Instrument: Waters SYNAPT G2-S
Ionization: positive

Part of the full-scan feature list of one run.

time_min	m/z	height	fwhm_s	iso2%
1.31	278.833	2.1e2	20	-
1.31	172.037	1.9e2	25	-
1.31	132.904	1.9e2	43	-
1.31	373.121	1.7e2	39	-
1.36	172.862	2.3e2	20	-
1.36	271.022	1.5e2	24	-
1.36	358.838	1.3e2	36	-
1.36	274.914	1.2e2	21	-
1.44	227.903	2.6e2	41	-
1.44	252.008	2.5e2	36	-
1.44	464.744	2.4e2	67	-
1.44	285.943	2.2e2	33	-
1.44	329.985	1.7e2	28	-
1.50	331.827	2.3e2	72	-
1.50	295.838	2.2e2	72	-
1.50	128.986	2.0e2	51	-
1.56	310.936	1.9e2	20	-
1.56	198.903	1.9e2	28	-
1.56	138.986	1.7e2	52	-
1.56	125.971	1.5e2	44	-
1.64	234.867	2.4e2	36	-
1.64	275.882	1.6e2	15	-
1.64	155.975	1.5e2	28	-
1.64	157.890	1.2e2	52	-
1.69	408.785	1.8e2	24	-
1.69	161.096	1.7e2	39	-
1.69	100.969	1.7e2	36	-
1.83	185.890	2.4e2	33	-
1.83	149.952	2.1e2	61	-
1.83	131.930	1.9e2	28	-
1.91	166.932	1.5e2	33	-
1.91	186.923	1.5e2	41	-
1.96	140.990	1.2e2	24	-
2.02	309.863	1.5e2	40	-
2.02	195.933	1.1e2	24	-
2.10	313.884	2.1e2	39	-
2.10	177.125	1.7e2	36	-
2.16	818.400	2.3e2	52	-
2.16	149.926	2.0e2	25	-
2.16	273.856	1.8e2	52	-
2.24	226.159	1.4e2	25	-
2.29	221.162	2.3e2	64	-
2.29	119.958	1.7e2	28	-
2.29	145.930	1.7e2	28	-
2.29	133.065	1.6e2	31	-
2.37	243.892	2.4e2	48	-
2.37	225.912	1.7e2	80	-
2.43	459.227	2.6e2	40	-
2.43	110.009	2.1e2	56	-
2.43	101.958	1.7e2	64	-
2.49	240.882	2.0e2	51	-
2.49	238.935	1.8e2	28	-
2.49	217.883	1.5e2	33	-
2.57	109.969	2.4e2	140	-
2.57	135.045	1.4e2	20	-
2.76	654.336	2.3e2	21	-
2.76	195.122	1.9e2	72	-
2.76	139.963	1.9e2	56	-
2.76	228.883	1.4e2	107	-
2.84	125.972	2.3e2	48	-
2.84	267.132	2.2e2	28	-
2.84	211.144	1.9e2	28	-
2.84	156.974	1.4e2	36	-
2.84	141.071	1.3e2	36	-
2.90	296.904	2.6e2	95	-
2.90	210.937	2.5e2	104	-
2.90	158.097	1.6e2	15	-
2.90	115.940	1.5e2	28	-
2.90	189.948	1.3e2	20	-
2.95	339.833	2.0e2	48	-
2.95	158.003	2.0e2	28	-
2.95	231.961	1.2e2	36	-
3.03	182.962	2.4e2	72	-
3.03	119.089	2.2e2	112	-
3.03	142.985	2.2e2	28	-
3.03	100.933	1.8e2	28	-
3.09	121.957	2.2e2	56	-
3.09	113.940	2.0e2	33	-
3.09	153.911	1.6e2	31	-
3.09	220.921	1.5e2	20	-
3.17	145.955	2.3e2	51	-
3.17	210.113	1.7e2	51	-
3.23	214.921	2.4e2	41	-
3.23	308.871	2.2e2	69	-
3.23	385.842	2.2e2	36	-
3.23	270.888	2.2e2	44	-
3.23	124.087	2.0e2	24	-
3.30	261.127	2.0e2	43	-
3.30	280.094	1.8e2	92	-
3.30	189.939	1.7e2	28	-
3.30	176.933	1.7e2	69	-
3.30	325.870	1.5e2	64	-
3.30	166.933	1.2e2	48	-
3.36	833.741	2.3e2	44	-
3.36	207.099	2.2e2	20	-
3.36	407.820	1.7e2	24	-
3.42	239.957	2.4e2	63	-
3.42	116.963	2.0e2	35	-
3.42	329.844	1.9e2	23	-
3.50	174.937	2.5e2	79	-
